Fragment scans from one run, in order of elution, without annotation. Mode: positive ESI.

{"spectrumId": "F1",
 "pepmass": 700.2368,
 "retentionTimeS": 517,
 "peaks": {"158.9654": 27, "165.0549": 21, "228.1330": 43, "246.1474": 32, "256.1321": 50, "274.1422": 66, "292.1507": 33, "302.1371": 38, "312.2965": 19, "320.1477": 100, "321.1485": 51, "416.1985": 21, "417.2096": 37, "528.3292": 89, "529.3316": 21, "588.3472": 30, "640.4523": 69, "641.4515": 46}}

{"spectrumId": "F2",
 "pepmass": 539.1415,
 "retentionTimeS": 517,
 "peaks": {"123.0894": 4, "283.8747": 4, "299.0587": 10, "308.1159": 6, "394.0296": 5, "424.1348": 4, "441.2141": 40, "462.1130": 6, "492.1364": 4, "494.2757": 5, "495.2983": 6, "496.1580": 4, "497.0539": 4, "497.2773": 100, "498.2748": 23, "499.2840": 7, "505.9500": 5, "537.3259": 15}}

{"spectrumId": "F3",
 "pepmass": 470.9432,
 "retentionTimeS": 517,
 "peaks": {"116.0541": 58, "118.0480": 15, "128.1441": 13, "129.9979": 13, "130.0591": 12, "137.9375": 11, "168.9129": 13, "172.1138": 100, "173.1188": 30, "190.0423": 11, "206.1171": 12, "217.0538": 11, "284.0110": 16, "362.2317": 14, "368.3674": 11, "431.3340": 12, "468.2953": 16, "469.3136": 12}}

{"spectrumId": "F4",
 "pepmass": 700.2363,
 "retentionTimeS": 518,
 "peaks": {"228.1373": 46, "229.1412": 19, "246.1518": 39, "256.1330": 53, "257.1390": 17, "274.1437": 62, "284.1244": 17, "292.1527": 36, "302.1389": 51, "320.1511": 100, "321.1496": 40, "416.2026": 53, "476.2310": 15, "528.3281": 63, "529.3342": 41, "588.3500": 43, "640.4522": 73, "641.4558": 39}}

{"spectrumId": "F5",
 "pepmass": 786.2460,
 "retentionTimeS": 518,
 "peaks": {"122.0967": 100, "123.0972": 14, "169.0531": 7, "254.1558": 9, "272.1641": 13, "282.1496": 10, "300.1581": 17, "328.1537": 6, "346.1660": 10, "442.2173": 10, "510.3557": 6, "554.3372": 12, "555.3510": 6, "614.3600": 6, "666.4656": 6, "705.5486": 7, "726.4916": 19, "727.5029": 6}}

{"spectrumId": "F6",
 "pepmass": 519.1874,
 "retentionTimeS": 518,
 "peaks": {"105.0259": 12, "135.0038": 13, "143.0783": 13, "173.1062": 10, "179.2266": 12, "189.1632": 10, "223.7705": 10, "251.0489": 11, "253.1843": 13, "268.0730": 10, "278.2102": 10, "295.1135": 39, "363.1645": 11, "407.1840": 11, "407.2366": 100, "408.2404": 41, "467.3789": 10, "517.3684": 13}}

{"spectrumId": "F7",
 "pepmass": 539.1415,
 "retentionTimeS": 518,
 "peaks": {"141.0170": 9, "184.8885": 10, "219.0735": 9, "222.1864": 11, "228.0271": 9, "265.0186": 11, "267.9975": 9, "293.1788": 10, "297.2790": 9, "325.7495": 12, "371.1546": 9, "377.4153": 11, "441.2151": 24, "442.2293": 20, "489.3778": 12, "497.2772": 100, "498.2899": 25, "537.3395": 16}}

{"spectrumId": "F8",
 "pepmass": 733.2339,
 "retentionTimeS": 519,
 "peaks": {"122.0783": 37, "158.9710": 41, "227.9460": 37, "279.0891": 100, "378.9209": 38, "449.2115": 44, "451.2223": 40, "561.3386": 66, "563.3500": 47, "604.4349": 47, "604.4694": 38, "621.2783": 39, "621.3654": 72, "622.3708": 48, "673.4623": 95, "675.4689": 52, "688.4434": 73, "731.5234": 57}}

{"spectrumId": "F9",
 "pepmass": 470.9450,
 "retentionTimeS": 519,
 "peaks": {"103.9276": 12, "116.0527": 39, "117.0559": 13, "118.0505": 11, "130.0686": 13, "172.1159": 100, "173.1165": 20, "174.1105": 23, "218.0672": 11, "270.0219": 13, "284.0466": 9, "286.0270": 17, "287.0499": 16, "288.0349": 11, "288.2313": 10, "358.1609": 11, "469.3466": 10, "469.3768": 12}}

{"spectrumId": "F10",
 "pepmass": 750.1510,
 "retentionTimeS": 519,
 "peaks": {"147.1188": 7, "274.1354": 6, "312.1229": 6, "315.0563": 7, "335.0704": 7, "447.1630": 6, "653.3098": 8, "654.3251": 6, "685.4329": 14, "693.3484": 28, "694.3619": 11, "695.3510": 11, "709.3773": 100, "710.3781": 52, "711.3778": 47, "712.3804": 19, "713.4004": 8, "747.5925": 7}}

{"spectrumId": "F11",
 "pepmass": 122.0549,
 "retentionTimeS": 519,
 "peaks": {"105.8763": 25, "106.0659": 89, "107.0748": 100, "108.0810": 28, "120.0812": 29}}

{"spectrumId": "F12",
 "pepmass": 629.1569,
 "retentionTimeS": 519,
 "peaks": {"110.9867": 56, "132.1012": 54, "151.0741": 71, "156.9897": 53, "218.9439": 58, "279.1737": 76, "310.2480": 66, "432.1830": 53, "484.3846": 53, "495.3352": 60, "521.3105": 100, "521.3687": 53, "603.8754": 58, "625.3877": 61, "626.3835": 68, "626.4234": 53, "626.9166": 54, "627.4250": 69}}

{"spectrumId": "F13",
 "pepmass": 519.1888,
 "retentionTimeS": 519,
 "peaks": {"107.9671": 2, "203.8495": 2, "270.3225": 2, "277.1019": 4, "278.1102": 3, "295.1145": 11, "296.1147": 3, "297.1109": 2, "333.1667": 3, "402.7897": 2, "405.8030": 2, "407.1637": 2, "407.2393": 100, "408.2430": 37, "409.2423": 4, "413.6992": 2, "463.3051": 4, "517.3660": 6}}

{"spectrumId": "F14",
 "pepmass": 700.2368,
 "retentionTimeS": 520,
 "peaks": {"165.0544": 27, "201.1307": 20, "228.1368": 35, "246.1479": 35, "247.1494": 20, "256.1334": 45, "274.1433": 51, "292.1548": 33, "302.1367": 30, "320.1483": 97, "321.1516": 23, "416.2049": 75, "528.3285": 83, "529.3267": 34, "588.3500": 46, "589.3561": 28, "640.4517": 100, "641.4594": 69}}

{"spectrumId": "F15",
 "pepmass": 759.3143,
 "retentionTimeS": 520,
 "peaks": {"226.9448": 20, "228.1411": 48, "246.1466": 28, "256.1370": 20, "274.1495": 21, "473.2700": 34, "519.3684": 20, "535.3224": 34, "584.3885": 24, "644.4241": 23, "647.4474": 74, "648.4550": 25, "649.4471": 19, "696.5234": 27, "697.5204": 33, "756.5330": 100, "757.0403": 50, "757.5388": 65}}

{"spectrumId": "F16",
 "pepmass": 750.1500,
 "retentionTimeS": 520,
 "peaks": {"274.1479": 5, "333.0661": 5, "387.2041": 5, "472.1568": 4, "505.2018": 5, "631.4229": 6, "654.3165": 6, "685.4380": 14, "693.3487": 24, "694.3546": 7, "695.3506": 11, "709.3781": 100, "710.3843": 53, "711.3768": 57, "712.3784": 19, "713.3707": 5, "747.4839": 4, "748.5056": 7}}

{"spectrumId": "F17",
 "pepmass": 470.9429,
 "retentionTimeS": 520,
 "peaks": {"116.0550": 28, "117.0577": 13, "118.8735": 14, "122.0935": 12, "129.0852": 14, "129.9822": 15, "136.8483": 13, "172.1140": 100, "173.1174": 17, "185.0928": 14, "192.0646": 14, "204.0809": 16, "219.8044": 13, "274.8340": 12, "311.2932": 15, "351.1030": 13, "469.3443": 19, "469.3869": 23}}

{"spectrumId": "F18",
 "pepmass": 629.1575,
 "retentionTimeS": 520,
 "peaks": {"115.1128": 60, "159.1264": 66, "163.0543": 54, "173.1505": 59, "200.9472": 47, "218.1139": 47, "255.2316": 44, "269.2699": 48, "304.2646": 44, "400.1020": 44, "407.2276": 52, "407.2557": 51, "519.3704": 100, "520.3826": 46, "587.3845": 45, "625.9195": 59, "626.9113": 43, "627.4341": 43}}

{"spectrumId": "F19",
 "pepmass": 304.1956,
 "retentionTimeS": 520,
 "peaks": {"136.0973": 38, "212.2346": 100, "212.8000": 18, "216.1198": 48, "249.9413": 5, "273.1309": 43}}

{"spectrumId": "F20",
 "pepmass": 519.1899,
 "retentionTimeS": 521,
 "peaks": {"110.0738": 2, "277.0986": 4, "295.1138": 17, "296.1150": 3, "352.1879": 1, "373.2647": 1, "406.0804": 2, "407.2386": 100, "408.1264": 1, "408.2414": 21, "409.2448": 8, "463.2989": 4, "464.3006": 2, "517.3800": 7}}

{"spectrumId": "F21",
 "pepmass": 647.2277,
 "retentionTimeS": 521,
 "peaks": {"129.9908": 8, "193.0941": 9, "279.1624": 8, "373.2839": 8, "391.2683": 11, "405.1888": 12, "423.1921": 31, "424.1956": 13, "517.3062": 9, "519.3856": 10, "523.1811": 7, "535.3221": 100, "536.3234": 21, "537.3464": 8, "562.2515": 8, "632.2671": 8, "645.4283": 7, "645.4998": 15}}

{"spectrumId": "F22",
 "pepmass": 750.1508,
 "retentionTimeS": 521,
 "peaks": {"333.0644": 6, "447.1488": 4, "519.3626": 4, "520.3610": 4, "521.2149": 3, "653.3192": 5, "655.3127": 4, "669.4194": 4, "685.4387": 4, "693.3413": 15, "694.3434": 13, "695.3428": 10, "696.3655": 5, "709.3772": 100, "710.3810": 41, "711.3742": 57, "712.3834": 23, "713.3838": 5}}

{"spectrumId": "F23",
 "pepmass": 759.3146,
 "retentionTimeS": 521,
 "peaks": {"173.0530": 22, "226.9565": 22, "256.1335": 22, "292.1505": 16, "320.1454": 14, "405.1919": 28, "423.1918": 17, "472.2656": 26, "473.2886": 15, "535.3280": 40, "536.3293": 29, "585.3856": 16, "647.4420": 31, "673.4480": 19, "696.5166": 27, "698.5309": 15, "756.5311": 100, "757.5350": 55}}

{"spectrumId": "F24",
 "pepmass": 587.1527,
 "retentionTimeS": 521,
 "peaks": {"177.1032": 7, "184.8837": 8, "214.2156": 7, "295.1147": 7, "335.2199": 9, "348.9385": 7, "386.1958": 7, "407.2358": 22, "455.3686": 7, "519.3624": 100, "520.3641": 47, "521.3710": 14, "571.5630": 7, "583.8845": 9, "584.3572": 9, "584.3954": 7, "584.4132": 7, "584.8754": 9}}

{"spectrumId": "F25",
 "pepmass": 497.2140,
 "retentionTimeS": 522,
 "peaks": {"107.0495": 25, "109.0661": 48, "110.0717": 13, "121.0267": 14, "135.0435": 52, "137.0557": 14, "153.0528": 45, "153.0860": 16, "158.9619": 18, "171.0715": 16, "181.0487": 100, "182.0563": 20, "243.9467": 14, "319.1222": 17, "383.2186": 17, "399.1895": 14, "468.6856": 15, "495.3365": 45}}

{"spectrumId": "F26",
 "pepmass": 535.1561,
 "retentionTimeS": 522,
 "peaks": {"106.9496": 55, "111.0428": 67, "121.0639": 55, "136.1061": 66, "139.0733": 59, "151.0734": 56, "154.1121": 56, "158.9552": 58, "191.1740": 67, "199.0888": 69, "227.1343": 67, "255.2784": 60, "265.1892": 64, "407.7405": 59, "532.3682": 100, "533.3274": 77, "533.3615": 56, "533.4313": 59}}

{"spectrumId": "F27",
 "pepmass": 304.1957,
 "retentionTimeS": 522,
 "peaks": {"103.9555": 14, "172.1170": 25, "212.2392": 100, "212.8167": 10, "213.2409": 19, "232.1984": 8, "261.1244": 20, "302.1669": 17}}

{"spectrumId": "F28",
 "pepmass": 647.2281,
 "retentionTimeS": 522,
 "peaks": {"137.0119": 7, "216.1453": 7, "311.0725": 8, "312.0826": 13, "392.3082": 6, "405.1915": 8, "406.1873": 6, "423.1963": 26, "424.1983": 9, "434.4471": 6, "466.5251": 6, "517.3140": 17, "535.3209": 100, "536.3226": 61, "537.3268": 13, "537.3657": 6, "640.6420": 7, "645.4955": 10}}

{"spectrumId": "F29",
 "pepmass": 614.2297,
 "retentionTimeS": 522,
 "peaks": {"109.0697": 7, "119.0858": 6, "122.0975": 6, "205.2321": 7, "221.0861": 7, "255.2324": 12, "316.1200": 10, "317.1115": 6, "335.1360": 8, "372.1737": 20, "379.7835": 6, "390.1873": 47, "391.1894": 8, "446.2485": 7, "502.3122": 100, "503.3126": 47, "558.3854": 9, "611.9299": 13}}

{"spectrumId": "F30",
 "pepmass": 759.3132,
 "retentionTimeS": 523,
 "peaks": {"226.9517": 15, "228.1398": 18, "246.1485": 17, "256.1350": 16, "274.1427": 17, "302.1422": 15, "320.1426": 14, "423.2017": 21, "472.2634": 21, "535.3216": 42, "584.3914": 18, "647.4467": 47, "648.4475": 31, "696.5102": 16, "697.5242": 15, "756.5375": 100, "757.0303": 15, "757.5335": 37}}

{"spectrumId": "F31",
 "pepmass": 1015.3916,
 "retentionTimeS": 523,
 "peaks": {"158.9594": 7, "226.9480": 10, "252.8860": 5, "296.7048": 5, "331.1185": 5, "337.8413": 5, "371.1577": 5, "386.1827": 5, "405.8016": 5, "407.2348": 20, "469.9115": 5, "519.3622": 100, "520.3709": 29, "521.3640": 14, "530.0455": 5, "614.4202": 7, "614.4707": 5, "1013.6512": 7}}

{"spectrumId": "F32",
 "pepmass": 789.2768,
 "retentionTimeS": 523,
 "peaks": {"123.1013": 36, "130.1605": 65, "205.0829": 38, "207.1010": 42, "226.9492": 79, "233.0791": 38, "279.0856": 35, "300.1544": 35, "311.1130": 37, "346.1657": 92, "347.1633": 46, "614.3595": 42, "675.4123": 41, "677.3934": 38, "728.5295": 43, "729.5220": 50, "786.5031": 70, "787.5337": 100}}

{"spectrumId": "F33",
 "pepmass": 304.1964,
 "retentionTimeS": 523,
 "peaks": {"117.1305": 45, "140.1055": 33, "143.9121": 36, "212.2353": 100, "213.2350": 40, "215.1312": 37, "256.9202": 5, "285.2305": 42, "286.1792": 21, "288.1555": 35, "289.1158": 67}}

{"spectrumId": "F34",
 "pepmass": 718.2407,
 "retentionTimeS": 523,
 "peaks": {"157.8055": 58, "158.9049": 51, "165.0753": 58, "168.9850": 52, "182.0802": 100, "226.9526": 84, "289.1023": 55, "409.1522": 53, "412.2296": 53, "446.2831": 76, "506.3520": 78, "507.3109": 62, "524.3581": 66, "606.3631": 71, "658.4741": 67, "659.4786": 57, "669.4045": 57, "716.4721": 78}}

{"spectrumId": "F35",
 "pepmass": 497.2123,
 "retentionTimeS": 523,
 "peaks": {"109.0322": 40, "109.0663": 33, "127.0778": 41, "158.9636": 53, "181.0467": 88, "181.0742": 41, "223.1297": 41, "226.9551": 31, "285.1129": 38, "291.8907": 33, "337.8816": 30, "383.2138": 50, "384.2160": 38, "385.2290": 31, "399.7742": 32, "449.2353": 38, "486.2807": 54, "495.3386": 100}}

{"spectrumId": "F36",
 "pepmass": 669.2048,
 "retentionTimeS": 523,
 "peaks": {"158.9655": 43, "173.0767": 73, "200.1066": 43, "226.9501": 41, "250.0994": 42, "283.2639": 50, "311.2921": 55, "312.2883": 48, "315.0435": 59, "427.1541": 66, "427.1653": 53, "445.1730": 44, "446.1811": 56, "519.3667": 39, "557.2992": 100, "558.2955": 37, "667.1213": 39, "667.4697": 60}}

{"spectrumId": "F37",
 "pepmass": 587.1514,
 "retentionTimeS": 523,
 "peaks": {"107.9687": 34, "147.0230": 33, "164.0744": 39, "184.8864": 30, "193.0554": 32, "209.0129": 31, "238.0454": 34, "252.8800": 29, "421.1637": 30, "459.2982": 33, "509.3031": 30, "519.3658": 100, "520.3639": 43, "522.3781": 30, "576.3453": 34, "584.3696": 31, "585.2908": 34, "585.3846": 46}}

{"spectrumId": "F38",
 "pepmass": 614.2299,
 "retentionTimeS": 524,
 "peaks": {"255.2269": 3, "316.1184": 9, "334.1231": 4, "372.1772": 7, "373.1784": 3, "390.1855": 34, "391.1923": 8, "392.1862": 6, "428.2352": 4, "429.2415": 4, "439.2564": 2, "446.2488": 6, "502.3106": 100, "503.3180": 27, "504.3145": 5, "558.3781": 8, "559.3760": 3, "611.4120": 3}}

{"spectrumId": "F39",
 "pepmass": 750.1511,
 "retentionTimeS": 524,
 "peaks": {"147.1171": 2, "333.0682": 2, "387.2021": 3, "487.1787": 2, "631.4266": 4, "653.3174": 3, "655.3131": 2, "693.3429": 21, "694.3506": 10, "695.3465": 12, "696.3401": 5, "709.3795": 100, "710.3802": 44, "710.4816": 2, "711.3765": 46, "712.3810": 21, "713.3828": 3, "747.5710": 2}}

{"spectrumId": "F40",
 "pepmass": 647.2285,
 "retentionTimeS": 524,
 "peaks": {"121.0115": 19, "171.0067": 8, "184.0676": 9, "243.9438": 13, "305.1221": 9, "311.0695": 13, "329.1626": 9, "405.1887": 18, "423.2004": 27, "517.3036": 10, "535.3188": 100, "535.4545": 9, "536.3256": 48, "537.3102": 12, "543.2228": 8, "546.5864": 9, "607.4293": 9, "645.4908": 19}}

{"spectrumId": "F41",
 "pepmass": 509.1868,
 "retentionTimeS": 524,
 "peaks": {"133.0885": 21, "172.1094": 22, "219.1700": 17, "220.1198": 19, "221.1456": 19, "243.1177": 23, "257.1360": 17, "285.1267": 21, "286.0281": 18, "333.9535": 18, "371.1635": 42, "397.2315": 100, "398.2316": 18, "412.2707": 22, "427.3295": 21, "451.8382": 20, "507.3162": 33, "507.4304": 18}}

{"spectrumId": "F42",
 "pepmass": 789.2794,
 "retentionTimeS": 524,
 "peaks": {"187.0723": 50, "189.0888": 46, "207.0990": 41, "226.9527": 85, "261.0722": 48, "279.0803": 100, "280.0891": 57, "346.1624": 93, "347.1666": 73, "505.2797": 50, "617.3906": 43, "618.3859": 40, "727.5178": 58, "729.5198": 50, "786.5123": 76, "786.5922": 43, "787.5306": 89, "787.5842": 63}}

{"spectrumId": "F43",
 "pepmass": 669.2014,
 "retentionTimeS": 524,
 "peaks": {"129.9859": 30, "133.0862": 27, "158.9584": 37, "158.9754": 28, "208.0648": 22, "226.9513": 31, "273.0284": 23, "283.2622": 46, "284.2654": 30, "291.1605": 22, "301.1372": 24, "311.2946": 100, "312.2952": 41, "333.0466": 29, "445.1816": 29, "527.3326": 22, "557.3055": 58, "667.5590": 43}}

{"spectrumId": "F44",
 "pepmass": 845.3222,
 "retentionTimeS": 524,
 "peaks": {"145.0638": 63, "207.1029": 83, "226.9480": 56, "233.0735": 61, "279.0813": 72, "294.9389": 58, "346.1607": 73, "369.1201": 56, "449.2048": 65, "561.3395": 61, "614.4344": 80, "673.4619": 82, "730.4274": 71, "733.4678": 87, "842.5555": 69, "842.6410": 57, "843.5870": 75, "843.6397": 100}}

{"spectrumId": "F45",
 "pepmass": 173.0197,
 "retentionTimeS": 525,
 "peaks": {"117.0596": 70, "129.0578": 30, "143.0588": 50, "143.0779": 26, "145.0790": 31, "146.0860": 33, "156.0806": 46, "157.0915": 34, "158.0983": 57, "159.0941": 77, "160.1016": 100, "170.0944": 21}}

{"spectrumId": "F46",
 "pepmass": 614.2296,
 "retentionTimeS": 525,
 "peaks": {"255.2307": 4, "283.2610": 2, "311.2897": 2, "316.1183": 4, "334.1249": 6, "335.1227": 2, "372.1754": 5, "390.1873": 52, "391.1925": 14, "428.2394": 6, "446.2463": 4, "447.2528": 3, "502.3119": 100, "503.3158": 31, "504.3156": 7, "558.3781": 5, "559.3597": 3, "611.4226": 3}}

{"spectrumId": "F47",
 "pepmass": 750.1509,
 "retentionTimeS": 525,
 "peaks": {"269.1055": 1, "387.2067": 1, "441.2918": 1, "521.2199": 1, "631.4236": 2, "653.3168": 5, "654.3205": 1, "655.3111": 2, "656.3176": 1, "693.3467": 18, "694.3519": 6, "695.3445": 7, "696.3508": 3, "709.3792": 100, "710.3834": 48, "711.3785": 43, "712.3806": 17, "713.3776": 3}}

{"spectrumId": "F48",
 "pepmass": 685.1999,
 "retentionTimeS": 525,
 "peaks": {"158.9632": 43, "200.9473": 31, "207.0617": 31, "211.0877": 30, "226.9500": 56, "235.1389": 31, "390.1982": 44, "449.0935": 35, "502.2943": 43, "502.3235": 37, "504.3181": 40, "577.3356": 43, "603.4444": 38, "614.4367": 100, "615.4289": 90, "615.4659": 72, "681.4456": 39, "682.4225": 38}}

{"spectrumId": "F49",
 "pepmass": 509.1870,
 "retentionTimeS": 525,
 "peaks": {"119.0472": 26, "119.0754": 34, "129.9923": 36, "269.2438": 33, "271.2527": 36, "283.2686": 27, "287.1305": 27, "314.0558": 35, "340.9114": 30, "349.7990": 28, "371.1598": 56, "381.8122": 37, "397.2338": 100, "399.2429": 27, "486.7830": 31, "506.2419": 31, "506.3588": 66, "507.3102": 46}}

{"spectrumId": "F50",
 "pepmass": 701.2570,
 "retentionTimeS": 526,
 "peaks": {"157.1292": 31, "226.9516": 46, "228.1382": 43, "256.1366": 46, "275.1595": 41, "320.1553": 61, "321.1852": 59, "375.1869": 83, "376.1676": 62, "377.1762": 40, "459.3207": 94, "460.3064": 47, "461.3312": 35, "487.3156": 31, "488.2841": 35, "589.3760": 100, "615.4388": 47, "641.4452": 40}}

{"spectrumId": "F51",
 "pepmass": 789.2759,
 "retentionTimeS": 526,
 "peaks": {"205.0889": 34, "207.1044": 33, "217.0903": 39, "226.9478": 82, "233.0782": 31, "235.0965": 35, "243.0686": 34, "279.0883": 100, "297.1005": 43, "346.1713": 65, "505.2845": 42, "617.4111": 54, "709.3754": 49, "727.5076": 38, "729.5268": 40, "730.5384": 48, "786.5839": 47, "787.5352": 77}}

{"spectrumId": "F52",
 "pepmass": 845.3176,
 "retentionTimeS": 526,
 "peaks": {"158.9611": 34, "182.1934": 45, "207.1078": 28, "217.1100": 45, "226.9496": 37, "233.0772": 30, "279.0906": 57, "280.0919": 36, "400.7114": 27, "449.2092": 35, "492.3360": 29, "561.3509": 38, "562.3499": 31, "615.4426": 28, "673.4605": 34, "730.5259": 29, "842.5649": 32, "843.6058": 100}}

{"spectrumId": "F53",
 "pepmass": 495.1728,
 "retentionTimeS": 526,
 "peaks": {"133.0934": 32, "158.9625": 40, "181.0589": 28, "221.9963": 19, "222.0319": 19, "242.2687": 20, "252.9981": 25, "271.0987": 26, "272.0958": 22, "279.1002": 18, "329.1741": 20, "359.2234": 28, "363.8895": 30, "383.2225": 100, "383.2564": 18, "429.2539": 26, "493.2372": 19, "493.3132": 34}}

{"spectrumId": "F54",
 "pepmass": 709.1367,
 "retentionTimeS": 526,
 "peaks": {"95.0850": 37, "109.1075": 37, "161.0940": 37, "206.0862": 41, "207.1039": 39, "261.0880": 72, "263.1283": 52, "267.1318": 39, "279.0807": 59, "354.2577": 39, "519.3069": 37, "646.4281": 38, "664.9551": 46, "672.4279": 45, "705.4742": 59, "706.4431": 38, "707.4399": 46, "707.4937": 100}}

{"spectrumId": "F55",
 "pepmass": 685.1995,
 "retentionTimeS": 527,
 "peaks": {"158.9582": 83, "235.1304": 79, "289.0966": 63, "296.9116": 54, "297.2650": 95, "311.2931": 99, "385.1562": 55, "536.0809": 54, "581.6345": 53, "599.2959": 53, "603.4364": 58, "605.5094": 56, "614.4455": 100, "615.4232": 80, "616.4108": 53, "621.4215": 92, "678.6406": 55, "682.3891": 60}}

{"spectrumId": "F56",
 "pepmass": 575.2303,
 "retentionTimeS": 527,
 "peaks": {"106.9520": 20, "220.2029": 14, "252.0840": 14, "275.0783": 14, "294.1744": 14, "351.1753": 22, "408.1238": 14, "410.2499": 15, "463.3031": 100, "464.3047": 30, "465.3083": 23, "487.3848": 15, "539.0850": 21, "568.8022": 15, "573.3165": 17, "573.3932": 19, "573.4227": 22, "573.4627": 15}}

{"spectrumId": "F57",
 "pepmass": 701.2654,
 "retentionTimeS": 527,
 "peaks": {"158.9617": 42, "226.9489": 34, "274.1368": 41, "302.1425": 55, "306.1906": 33, "319.1340": 30, "320.1445": 74, "361.2356": 31, "375.1956": 51, "376.1743": 100, "377.1752": 64, "459.3234": 50, "460.3102": 36, "488.3062": 31, "505.3239": 32, "506.3136": 33, "589.3839": 82, "640.4585": 34}}

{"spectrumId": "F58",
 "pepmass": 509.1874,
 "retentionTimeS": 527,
 "peaks": {"227.1981": 44, "291.0389": 42, "310.1600": 49, "329.1741": 81, "366.8569": 51, "371.1674": 59, "397.2351": 100, "399.2506": 42, "418.7749": 43, "428.3267": 56, "466.3849": 50, "468.3513": 40, "469.3246": 45, "470.3284": 45, "506.3455": 62, "506.3808": 47, "507.3286": 95, "507.3800": 45}}

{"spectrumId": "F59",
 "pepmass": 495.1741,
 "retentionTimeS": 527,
 "peaks": {"129.1214": 42, "152.1301": 42, "158.9600": 37, "158.9738": 32, "184.9791": 42, "200.2285": 34, "204.0371": 34, "213.1050": 31, "220.8798": 43, "226.9561": 40, "270.3193": 38, "360.8170": 39, "383.2220": 100, "384.2220": 44, "409.0853": 47, "424.3528": 34, "493.3183": 64, "493.4583": 52}}

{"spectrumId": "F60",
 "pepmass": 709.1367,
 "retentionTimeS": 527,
 "peaks": {"122.0913": 52, "155.0654": 50, "187.0802": 50, "233.0772": 59, "265.1091": 46, "279.0785": 59, "284.8519": 46, "316.1969": 48, "371.1560": 45, "400.8389": 50, "467.3870": 45, "575.4161": 64, "640.4460": 45, "647.4479": 51, "705.4614": 100, "706.4508": 49, "706.4932": 64, "707.4767": 96}}

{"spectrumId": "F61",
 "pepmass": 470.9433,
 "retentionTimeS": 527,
 "peaks": {"113.8458": 31, "116.0551": 100, "120.9527": 32, "129.9913": 60, "135.0036": 32, "141.1753": 38, "158.0962": 31, "158.9658": 39, "172.0132": 37, "172.1143": 90, "173.1205": 33, "190.0235": 30, "209.7625": 30, "234.9032": 31, "295.0079": 31, "329.1660": 50, "362.2399": 31, "469.3252": 35}}

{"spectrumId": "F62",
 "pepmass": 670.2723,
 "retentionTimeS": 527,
 "peaks": {"118.1304": 29, "226.1523": 26, "226.9529": 50, "265.9620": 36, "283.2641": 40, "311.2929": 71, "312.3037": 34, "313.3051": 24, "334.1181": 42, "336.1254": 24, "446.2554": 100, "447.2527": 25, "557.3168": 24, "558.3757": 84, "559.3828": 28, "648.4515": 24, "667.4929": 26, "668.4805": 34}}

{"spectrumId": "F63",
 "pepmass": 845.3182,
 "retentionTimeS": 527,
 "peaks": {"152.1056": 34, "173.1060": 31, "198.9463": 33, "205.1022": 35, "207.1040": 63, "229.0980": 40, "233.0826": 44, "442.8060": 33, "561.3403": 74, "562.3467": 42, "576.4335": 33, "656.4374": 34, "673.4568": 57, "734.4811": 53, "842.5654": 42, "842.6467": 33, "843.5660": 100, "843.6055": 94}}

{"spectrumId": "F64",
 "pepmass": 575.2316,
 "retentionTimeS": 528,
 "peaks": {"165.1834": 6, "229.1283": 5, "265.7318": 7, "310.2479": 5, "351.1182": 6, "351.1822": 14, "352.1761": 6, "353.1798": 6, "371.1645": 6, "463.2996": 100, "464.3023": 41, "465.3131": 14, "509.3952": 5, "515.0663": 5, "546.8579": 6, "573.4042": 5, "573.4512": 10, "573.5254": 5}}

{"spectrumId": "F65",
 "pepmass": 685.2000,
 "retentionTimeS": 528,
 "peaks": {"129.9868": 47, "130.1730": 60, "147.1129": 57, "221.0856": 55, "223.7406": 57, "235.1291": 55, "239.0978": 47, "327.0725": 53, "335.2202": 62, "344.2565": 64, "407.2600": 57, "426.3480": 47, "460.3360": 83, "508.3177": 55, "592.3007": 53, "682.4106": 100, "683.4243": 99, "683.6170": 57}}

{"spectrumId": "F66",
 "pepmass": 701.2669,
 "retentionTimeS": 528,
 "peaks": {"158.9692": 48, "226.9501": 66, "256.1359": 60, "274.1434": 74, "292.1489": 49, "313.1819": 44, "320.1509": 67, "377.1937": 55, "444.3086": 43, "459.3122": 100, "460.3171": 58, "477.2611": 46, "487.3174": 54, "505.3194": 49, "589.3873": 77, "590.3752": 41, "591.3760": 44, "640.4568": 68}}

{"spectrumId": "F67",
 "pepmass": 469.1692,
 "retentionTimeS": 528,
 "peaks": {"116.0522": 49, "128.1441": 20, "129.9905": 21, "156.9847": 17, "171.0098": 32, "172.1155": 100, "190.0839": 18, "279.9056": 25, "284.0464": 29, "329.1698": 38, "331.9570": 26, "355.1575": 26, "369.2244": 18, "429.3408": 26, "438.2363": 30, "447.0926": 33, "466.4841": 24, "467.2763": 25}}

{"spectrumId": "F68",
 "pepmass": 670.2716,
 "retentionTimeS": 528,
 "peaks": {"121.0140": 17, "189.1111": 18, "226.9494": 14, "283.2592": 21, "311.2957": 24, "312.3013": 29, "313.3123": 14, "396.2817": 15, "407.2600": 15, "446.2486": 43, "520.3555": 15, "553.3370": 14, "557.3032": 14, "558.3107": 14, "558.3741": 100, "640.9269": 15, "646.7242": 14, "668.5939": 16}}

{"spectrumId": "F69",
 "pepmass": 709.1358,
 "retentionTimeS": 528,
 "peaks": {"161.1060": 70, "225.1419": 71, "279.0823": 68, "311.2848": 70, "353.9096": 73, "360.2617": 66, "433.1391": 78, "481.2531": 75, "482.2774": 65, "550.4008": 66, "575.4348": 92, "594.4484": 75, "595.3854": 63, "620.3903": 67, "693.3679": 66, "705.4473": 68, "705.4939": 67, "707.4861": 100}}

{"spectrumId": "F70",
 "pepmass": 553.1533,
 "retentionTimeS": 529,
 "peaks": {"153.0571": 13, "226.9583": 13, "267.1677": 15, "296.3496": 17, "297.3372": 14, "299.3620": 16, "312.0524": 15, "312.1825": 15, "369.2152": 13, "388.1464": 15, "431.6616": 13, "441.2168": 29, "497.2760": 100, "498.2826": 33, "550.6197": 34, "551.3475": 27, "551.4343": 19, "551.6306": 35}}

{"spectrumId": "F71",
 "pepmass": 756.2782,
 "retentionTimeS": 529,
 "peaks": {"443.2168": 5, "472.2617": 7, "535.3322": 10, "536.3168": 5, "644.4003": 5, "647.4529": 12, "648.4489": 4, "655.3271": 5, "656.3264": 7, "679.3206": 4, "680.3378": 4, "695.3485": 18, "696.3518": 23, "697.3502": 11, "711.3793": 99, "712.3817": 100, "713.3839": 49, "714.3878": 9}}

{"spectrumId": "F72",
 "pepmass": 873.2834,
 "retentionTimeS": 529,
 "peaks": {"226.9513": 46, "241.1224": 27, "281.2258": 29, "303.1650": 32, "304.1595": 34, "308.1692": 46, "322.1667": 37, "332.1483": 29, "354.1680": 40, "358.6806": 31, "379.1749": 31, "507.3068": 30, "618.1121": 30, "753.5396": 32, "791.5800": 35, "813.5620": 100, "814.5611": 48, "871.5990": 28}}

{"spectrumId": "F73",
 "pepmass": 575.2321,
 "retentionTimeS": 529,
 "peaks": {"108.0643": 6, "109.0664": 5, "131.1283": 5, "133.0864": 5, "255.2697": 7, "308.9029": 5, "329.2427": 5, "333.1676": 10, "351.1784": 22, "371.1613": 7, "385.1679": 7, "453.1939": 5, "462.9270": 5, "463.3032": 100, "464.3025": 35, "465.3163": 8, "573.4047": 10, "575.2394": 6}}

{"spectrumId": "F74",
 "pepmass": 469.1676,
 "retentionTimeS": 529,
 "peaks": {"116.0545": 39, "122.1023": 27, "129.9864": 21, "159.9685": 18, "172.1147": 100, "173.1217": 24, "205.0504": 25, "214.9802": 33, "286.0244": 20, "329.1271": 22, "330.1695": 22, "411.1004": 24, "416.1723": 22, "428.2978": 20, "455.1747": 23, "466.5149": 20, "467.3094": 21, "467.5444": 20}}

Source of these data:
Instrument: maXis
Material: 2-(2-Methoxy-phenyl)-5-oxo-tetrahydro-furan-3-carboyl-lupinine
Method: Bruker maXis qTOF, C18, positive ESI, data-dependent MS/MS
Extract: methanol
Run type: standard
Dataset: Pretwick Phytochemical Library (NIH)
